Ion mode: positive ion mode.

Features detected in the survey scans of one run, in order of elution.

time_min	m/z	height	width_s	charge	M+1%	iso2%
4.46	380.847	6.1e0	9	-	-	-
4.47	102.961	5.1e0	5	-	-	-
4.49	108.959	1.5e1	6	-	-	-
4.49	153.959	1.2e1	13	-	-	-
4.52	100.960	1.5e1	27	-	-	-
4.52	109.029	5.1e0	8	-	-	-
4.54	119.961	1.6e1	17	-	-	-
4.57	381.120	8.1e0	8	-	-	-
4.59	155.107	1.5e1	9	-	-	-
4.61	109.103	1.0e1	9	-	-	-
4.64	158.006	1.3e1	15	-	-	-
4.69	153.963	1.1e1	8	-	-	-
4.71	142.993	1.7e1	16	-	-	-
4.73	128.953	1.9e1	22	-	-	-
4.73	313.908	8.1e0	6	-	-	-
4.74	184.924	9.1e0	6	-	-	-
4.74	128.031	5.1e0	9	-	-	-
4.76	300.863	1.1e1	11	-	-	-
4.78	108.962	1.7e1	22	-	-	-
4.78	560.064	1.3e1	4	-	-	-
4.78	156.997	9.1e0	8	-	-	-
4.78	108.516	9.1e0	13	-	-	-
4.80	102.511	8.1e0	7	-	-	-
4.86	441.026	2.0e1	6	-	-	-
4.86	171.971	1.4e1	9	-	-	-
4.88	223.063	1.3e1	13	-	-	-
4.93	224.067	1.4e1	9	-	-	-
4.95	297.084	1.3e1	8	-	-	-
4.97	402.002	2.0e1	6	-	-	-
4.97	153.126	7.1e0	10	-	-	-
5.00	108.515	1.1e1	8	-	-	-
5.02	147.947	1.3e1	9	-	-	-
5.03	124.962	1.1e1	11	-	-	-
5.07	181.923	1.5e1	6	-	-	-
5.08	182.965	2.1e1	57	-	-	-
5.08	144.967	9.1e0	7	-	-	-
5.12	647.119	2.0e1	6	-	-	-
5.12	209.150	1.8e1	7	-	-	-
5.12	616.128	1.2e1	9	-	-	-
5.15	391.284	1.0e1	9	-	-	-
5.17	302.847	1.3e1	9	-	-	-
5.19	155.966	7.1e0	8	-	-	-
5.20	128.950	1.7e1	10	-	-	-
5.20	119.960	1.7e1	17	-	-	-
5.20	110.980	1.1e1	9	-	-	-
5.20	181.925	1.0e1	10	-	-	-
5.20	153.127	7.1e0	13	-	-	-
5.22	267.896	1.1e1	8	-	-	-
5.24	187.922	1.4e1	16	-	-	-
5.24	126.972	1.1e1	14	-	-	-
5.24	109.968	1.0e1	8	-	-	-
5.25	158.005	1.7e1	18	-	-	-
5.25	184.928	1.2e1	8	-	-	-
5.25	189.934	1.1e1	13	-	-	-
5.25	111.518	9.9e0	16	-	-	-
5.27	153.959	1.2e1	14	-	-	-
5.27	181.930	1.1e1	12	-	-	-
5.27	124.076	5.1e0	7	-	-	-
5.29	385.131	2.0e1	9	-	-	-
5.29	377.844	7.1e0	6	-	-	-
5.29	174.960	5.1e0	7	-	-	-
5.31	147.948	1.7e1	8	-	-	-
5.32	127.042	1.3e1	16	-	-	-
5.34	187.926	1.8e1	21	-	-	-
5.34	211.432	8.1e0	6	-	-	-
5.34	252.857	8.1e0	6	-	-	-
5.37	112.015	1.6e1	14	-	-	-
5.37	236.942	5.1e0	8	-	-	-
5.39	542.195	2.0e1	6	-	-	-
5.41	100.957	1.8e1	18	-	-	-
5.42	130.967	2.2e1	32	-	-	-
5.42	662.284	2.0e1	10	-	-	-
5.44	128.953	1.8e1	27	-	-	-
5.44	109.971	1.2e1	8	-	-	-
5.48	141.992	1.6e1	5	-	-	-
5.48	281.054	1.5e1	12	-	-	-
5.48	101.097	8.7e0	11	-	-	-
5.53	135.972	1.7e1	10	-	-	-
5.53	103.965	7.1e0	16	-	-	-
5.54	153.959	1.1e1	12	-	-	-
5.58	119.962	1.9e1	23	-	-	-
5.58	109.967	1.6e1	12	-	-	-
5.59	158.002	1.5e1	19	-	-	-
5.59	118.961	1.2e1	8	-	-	-
5.61	178.991	1.7e1	18	-	-	-
5.61	159.963	1.3e1	15	-	-	-
5.61	298.862	1.2e1	8	-	-	-
5.61	185.987	1.1e1	6	-	-	-
5.61	102.508	1.1e1	16	-	-	-
5.63	116.966	1.7e1	15	-	-	-
5.63	297.081	1.6e1	5	-	-	-
5.63	211.424	8.1e0	7	-	-	-
5.65	500.203	1.3e1	7	-	-	-
5.66	126.969	1.6e1	24	-	-	-
5.66	159.971	9.1e0	15	-	-	-
5.68	130.966	1.7e1	8	-	-	-
5.68	243.891	8.1e0	10	-	-	-
5.71	236.168	1.1e1	9	-	-	-
5.71	445.107	8.4e0	9	-	-	-
5.73	128.031	7.7e0	13	-	-	-
5.75	102.009	9.1e0	10	-	-	-
5.75	179.065	8.1e0	8	-	-	-
5.76	178.994	1.7e1	9	-	-	-
5.76	112.960	1.4e1	56	-	-	-
5.78	112.019	1.1e1	6	-	-	-
5.80	102.505	1.1e1	8	-	-	-
5.80	617.268	6.1e0	6	-	-	-
5.82	137.098	1.3e1	9	-	-	-
5.82	110.977	1.1e1	6	-	-	-
5.82	149.022	5.1e0	7	-	-	-
5.83	297.089	1.7e1	9	-	-	-
5.83	551.144	1.3e1	7	-	-	-
5.85	681.269	1.4e1	8	-	-	-
5.87	156.992	1.6e1	5	-	-	-
5.87	141.985	1.5e1	8	-	-	-
5.88	118.965	9.1e0	22	-	-	-
5.88	202.423	4.1e0	7	-	-	-
5.90	302.866	1.0e1	6	-	-	-
5.90	663.281	8.1e0	6	-	-	-
5.92	223.985	8.1e0	12	-	-	-
5.93	515.049	1.3e1	8	-	-	-
5.93	126.971	1.2e1	17	-	-	-
5.97	135.970	2.2e1	31	-	-	-
5.97	631.273	1.7e1	8	-	-	-
5.97	102.506	1.3e1	11	-	-	-
5.97	108.517	1.0e1	8	-	-	-
5.97	128.034	7.9e0	7	-	-	-
5.99	634.254	1.2e1	9	-	-	-
5.99	109.513	7.1e0	7	-	-	-
6.00	181.927	1.4e1	12	-	-	-
6.00	124.961	1.2e1	24	-	-	-
6.02	153.961	1.4e1	47	-	-	-
6.02	183.957	8.2e0	9	-	-	-
6.04	695.262	8.1e0	7	-	-	-
6.05	259.848	7.1e0	9	-	-	-
6.07	185.924	1.6e1	9	-	-	-
6.07	159.967	1.1e1	18	-	-	-
6.09	128.954	1.9e1	35	-	-	-
6.09	184.924	8.1e0	7	-	-	-
6.10	100.959	1.3e1	7	-	-	-
6.10	306.889	1.0e1	8	-	-	-
6.10	241.886	5.1e0	7	-	-	-
6.12	300.858	8.1e0	6	-	-	-
6.12	149.939	7.1e0	7	-	-	-
6.14	130.968	1.9e1	27	-	-	-
6.14	111.520	1.1e1	6	-	-	-
6.14	108.514	1.1e1	10	-	-	-
6.16	697.275	1.8e1	5	-	-	-
6.16	635.269	1.0e1	8	-	-	-
6.19	119.958	2.1e1	15	-	-	-
6.19	100.957	1.3e1	11	-	-	-
6.19	100.628	6.1e0	9	-	-	-
6.21	187.925	2.0e1	8	-	-	-
6.21	178.992	2.0e1	19	-	-	-
6.21	103.960	8.1e0	18	-	-	-
6.22	410.986	1.8e1	10	-	-	-
6.22	596.115	1.7e1	8	-	-	-
6.22	112.957	1.3e1	20	-	-	-
6.22	189.929	1.2e1	7	-	-	-
6.22	133.099	1.1e1	6	-	-	-
6.22	102.009	1.0e1	33	-	-	-
6.22	124.956	8.1e0	7	-	-	-
6.24	313.904	1.3e1	22	-	-	-
6.24	158.004	1.3e1	57	-	-	-
6.24	297.092	1.1e1	12	-	-	-
6.24	323.117	1.0e1	6	-	-	-
6.24	442.776	7.0e0	5	-	-	-
6.27	245.881	9.1e0	16	-	-	-
6.29	298.862	1.2e1	5	-	-	-
6.31	185.984	1.0e1	13	-	-	-
6.34	323.111	2.2e1	6	-	-	-
6.34	673.087	1.1e1	12	-	-	-
6.38	105.073	9.1e0	6	-	-	-
6.43	308.095	7.1e0	12	-	-	-
6.43	221.078	6.1e0	7	-	-	-
6.44	287.853	6.1e0	7	-	-	-
6.46	112.958	1.5e1	12	-	-	-
6.48	119.961	1.5e1	22	-	-	-
6.50	110.979	1.1e1	7	-	-	-
6.50	118.961	9.1e0	10	-	-	-
6.51	211.927	4.1e0	8	-	-	-
6.53	267.898	1.3e1	14	-	-	-
6.53	200.170	5.1e0	6	-	-	-
6.53	446.767	4.1e0	6	-	-	-
6.53	100.144	4.1e0	10	-	-	-
6.55	109.972	1.7e1	12	-	-	-
6.55	147.950	1.7e1	7	-	-	-
6.55	391.283	1.1e1	7	-	-	-
6.56	243.883	1.8e1	7	-	-	-
6.56	126.965	1.6e1	7	-	-	-
6.58	191.146	1.7e1	9	-	-	-
6.58	297.081	1.4e1	8	-	-	-
6.58	102.506	1.3e1	21	-	-	-
6.58	112.955	1.3e1	18	-	-	-
6.58	155.968	7.1e0	9	-	-	-
6.60	366.039	1.8e1	7	-	-	-
6.60	135.968	1.8e1	22	-	-	-
6.60	153.129	8.1e0	11	-	-	-
6.60	308.892	6.1e0	5	-	-	-
6.60	411.003	4.1e0	7	-	-	-
6.60	100.565	4.1e0	12	-	-	-
6.61	599.130	1.4e1	12	-	-	-
6.61	103.962	1.1e1	5	-	-	-
6.61	149.987	7.1e0	6	-	-	-
6.61	149.020	5.1e0	6	-	-	-
6.63	401.050	2.0e1	9	-	-	-
6.63	110.976	1.1e1	10	-	-	-
6.63	128.035	9.1e0	13	-	-	-
6.65	300.866	1.4e1	10	-	-	-
6.65	174.956	8.7e0	6	-	-	-
6.67	243.888	1.6e1	23	-	-	-
6.67	185.984	1.1e1	7	-	-	-
6.68	130.968	2.0e1	22	-	-	-
6.68	184.926	1.4e1	12	-	-	-
6.68	100.139	9.1e0	5	-	-	-
6.68	302.851	8.1e0	7	-	-	-
6.70	297.077	1.0e1	10	-	-	-
6.70	144.979	7.1e0	7	-	-	-
6.72	236.936	1.0e1	11	-	-	-
6.72	161.970	8.1e0	10	-	-	-
6.73	181.926	1.6e1	8	-	-	-
6.73	155.975	6.1e0	9	-	-	-
6.73	100.086	5.1e0	10	-	-	-
6.75	459.813	4.1e0	11	-	-	-
6.77	244.895	5.1e0	7	-	-	-
6.77	108.904	5.1e0	8	-	-	-
6.78	102.508	1.8e1	22	-	-	-
6.80	260.882	1.0e1	9	-	-	-
6.80	195.919	8.1e0	7	-	-	-
6.82	100.147	5.1e0	12	-	-	-
6.84	142.996	2.1e1	7	-	-	-
6.84	111.523	1.2e1	8	-	-	-
6.84	109.514	7.1e0	27	-	-	-
6.85	157.999	1.3e1	12	-	-	-
6.85	149.936	9.1e0	7	-	-	-
6.90	287.848	8.1e0	7	-	-	-
6.90	170.093	4.1e0	9	-	-	-
6.92	184.924	1.7e1	6	-	-	-
6.92	124.959	1.6e1	26	-	-	-
6.92	100.147	5.1e0	12	-	-	-
6.94	112.960	2.1e1	14	-	-	-
6.94	181.928	1.3e1	7	-	-	-
6.94	189.928	1.2e1	5	-	-	-
6.94	133.930	5.1e0	16	-	-	-
6.94	149.989	5.1e0	5	-	-	-
6.95	128.954	2.1e1	16	-	-	-
6.95	112.014	1.2e1	7	-	-	-
6.95	236.941	7.1e0	6	-	-	-
6.95	291.892	6.1e0	6	-	-	-
6.95	153.124	5.8e0	6	-	-	-
6.95	102.966	4.1e0	5	-	-	-
6.97	298.084	7.1e0	11	-	-	-
6.97	118.957	6.1e0	6	-	-	-
6.99	153.958	1.7e1	16	-	-	-
7.01	101.074	7.1e0	4	-	-	-
7.01	133.927	3.0e0	10	-	-	-
7.02	243.885	2.1e1	26	-	-	-
7.02	185.985	1.0e1	5	-	-	-
7.02	179.073	6.1e0	10	-	-	-
7.04	621.279	1.0e1	5	-	-	-
7.04	281.052	9.1e0	15	-	-	-
7.04	171.151	5.1e0	7	-	-	-
7.06	108.964	2.1e1	31	-	-	-
7.06	130.967	2.0e1	13	-	-	-
7.06	119.961	1.6e1	9	-	-	-
7.06	109.970	1.4e1	8	-	-	-
7.06	159.961	1.1e1	10	-	-	-
7.06	211.929	7.1e0	11	-	-	-
7.07	100.459	5.1e0	7	-	-	-
7.09	109.967	1.6e1	7	-	-	-
7.09	250.869	1.4e1	6	-	-	-
7.11	882.414	1.1e1	7	-	-	-
7.11	100.106	5.1e0	8	-	-	-
7.12	111.519	9.9e0	11	-	-	-
7.12	146.961	9.1e0	7	-	-	-
7.12	692.206	3.0e0	9	-	-	-
7.14	267.899	1.7e1	6	-	-	-
7.14	100.960	1.6e1	6	-	-	-
7.14	304.862	9.1e0	15	-	-	-
7.14	102.964	7.1e0	5	-	-	-
7.14	113.016	7.1e0	9	-	-	-
7.14	482.837	5.1e0	9	-	-	-
7.16	147.955	1.4e1	14	-	-	-
7.16	195.996	7.0e0	7	-	-	-
7.18	155.973	9.1e0	9	-	-	-
7.18	149.935	7.1e0	8	-	-	-
7.18	174.955	6.6e0	4	-	-	-
7.18	144.987	6.1e0	12	-	-	-
7.19	103.965	7.1e0	9	-	-	-
7.19	205.122	6.1e0	7	-	-	-
7.23	108.516	1.4e1	17	-	-	-
7.23	306.891	1.3e1	8	-	-	-
7.23	130.972	1.2e1	9	-	-	-
7.23	183.927	1.1e1	10	-	-	-
7.23	236.941	7.1e0	7	-	-	-
7.24	185.987	1.2e1	6	-	-	-
7.24	163.970	5.1e0	4	-	-	-
7.26	267.906	1.0e1	6	-	-	-
7.26	112.516	9.1e0	15	-	-	-
7.28	116.970	1.5e1	19	-	-	-
7.28	161.967	9.1e0	6	-	-	-
7.28	223.067	6.1e0	12	-	-	-
7.30	158.005	1.5e1	34	-	-	-
7.30	159.964	1.0e1	13	-	-	-
7.30	181.921	1.0e1	9	-	-	-
7.30	272.868	8.1e0	11	-	-	-
7.31	108.962	1.6e1	24	-	-	-
7.31	124.958	1.4e1	4	-	-	-
7.31	223.990	1.2e1	9	-	-	-
7.33	130.965	1.8e1	15	-	-	-
7.33	179.073	7.1e0	9	-	-	-
7.33	102.011	6.3e0	12	-	-	-
7.35	109.970	1.5e1	16	-	-	-
7.35	211.432	9.1e0	16	-	-	-
7.35	106.909	4.1e0	17	-	-	-
7.36	435.107	9.8e0	8	-	-	-
7.36	236.939	9.1e0	10	-	-	-
7.36	445.776	6.1e0	9	-	-	-
7.38	102.508	1.9e1	5	-	-	-
7.38	124.962	9.1e0	7	-	-	-
7.38	127.042	9.1e0	6	-	-	-
7.38	299.883	7.5e0	9	-	-	-
7.41	119.957	1.8e1	22	-	-	-
7.41	114.069	4.1e0	12	-	-	-
7.43	111.520	6.1e0	8	-	-	-
7.45	112.020	1.7e1	10	-	-	-
7.45	102.505	1.1e1	6	-	-	-
7.47	112.955	1.5e1	7	-	-	-
7.47	184.931	1.3e1	7	-	-	-
7.47	153.128	1.0e1	20	-	-	-
7.47	118.961	9.1e0	17	-	-	-
7.47	149.020	4.1e0	7	-	-	-
7.48	243.886	1.7e1	8	-	-	-
7.50	153.957	1.6e1	28	-	-	-
7.50	241.884	9.1e0	19	-	-	-
7.50	117.930	8.8e0	5	-	-	-
7.50	110.977	8.0e0	12	-	-	-
7.50	171.149	7.1e0	11	-	-	-
7.52	442.750	7.1e0	10	-	-	-
7.52	294.880	7.1e0	13	-	-	-
7.55	126.974	8.1e0	14	-	-	-
7.55	146.064	6.0e0	6	-	-	-
7.57	250.863	1.0e1	7	-	-	-
7.57	102.006	7.1e0	9	-	-	-
7.58	304.873	6.1e0	6	-	-	-
7.60	267.896	1.6e1	5	-	-	-
7.60	211.428	9.1e0	8	-	-	-
7.64	572.258	7.1e0	7	-	-	-
7.64	634.272	3.0e0	6	-	-	-
7.69	158.004	1.5e1	12	-	-	-
7.69	118.966	7.6e0	6	-	-	-
7.69	211.930	4.1e0	6	-	-	-
7.70	199.181	4.1e0	5	-	-	-
7.72	181.928	1.6e1	52	-	-	-
7.72	111.519	1.5e1	7	-	-	-
7.72	163.967	4.1e0	4	-	-	-
7.74	112.957	1.7e1	7	-	-	-
7.74	124.957	8.9e0	12	-	-	-
7.75	159.968	1.4e1	9	-	-	-
7.75	103.961	1.0e1	7	-	-	-
7.77	108.961	1.5e1	13	-	-	-
7.77	160.969	8.1e0	5	-	-	-
7.77	153.124	8.1e0	7	-	-	-
7.79	109.970	1.5e1	17	-	-	-
7.81	149.992	8.1e0	11	-	-	-
7.81	100.450	7.1e0	13	-	-	-
7.82	185.928	1.9e1	11	-	-	-
7.82	183.924	1.2e1	9	-	-	-
7.82	111.969	6.2e0	13	-	-	-
7.82	109.516	4.1e0	8	-	-	-
7.84	223.996	1.3e1	13	-	-	-
7.86	112.960	1.5e1	5	-	-	-
7.86	100.655	5.1e0	7	-	-	-
7.86	100.895	3.1e0	9	-	-	-
7.87	156.965	7.6e0	7	-	-	-
7.91	128.956	2.1e1	15	-	-	-
7.91	124.963	1.1e1	7	-	-	-
7.91	146.960	1.1e1	5	-	-	-
7.91	648.257	8.1e0	10	-	-	-
7.91	163.968	6.3e0	6	-	-	-
7.92	147.946	1.6e1	5	-	-	-
7.92	144.967	9.1e0	7	-	-	-
7.92	171.152	7.1e0	6	-	-	-
7.94	153.960	1.6e1	8	-	-	-
7.94	158.007	1.6e1	10	-	-	-
7.94	178.996	1.4e1	8	-	-	-
7.96	146.063	3.0e0	4	-	-	-
7.98	102.508	1.5e1	7	-	-	-
7.98	391.281	8.1e0	10	-	-	-
7.98	149.931	5.3e0	10	-	-	-
7.99	101.937	3.0e0	8	-	-	-
7.99	278.901	3.0e0	10	-	-	-
8.01	112.958	2.0e1	49	-	-	-
8.01	281.056	1.0e1	11	-	-	-
8.03	185.929	1.5e1	5	-	-	-
8.03	224.000	1.1e1	6	-	-	-
8.03	117.929	8.5e0	22	-	-	-
8.04	184.926	1.5e1	24	-	-	-
8.06	243.887	1.8e1	6	-	-	-
8.06	267.897	1.2e1	12	-	-	-
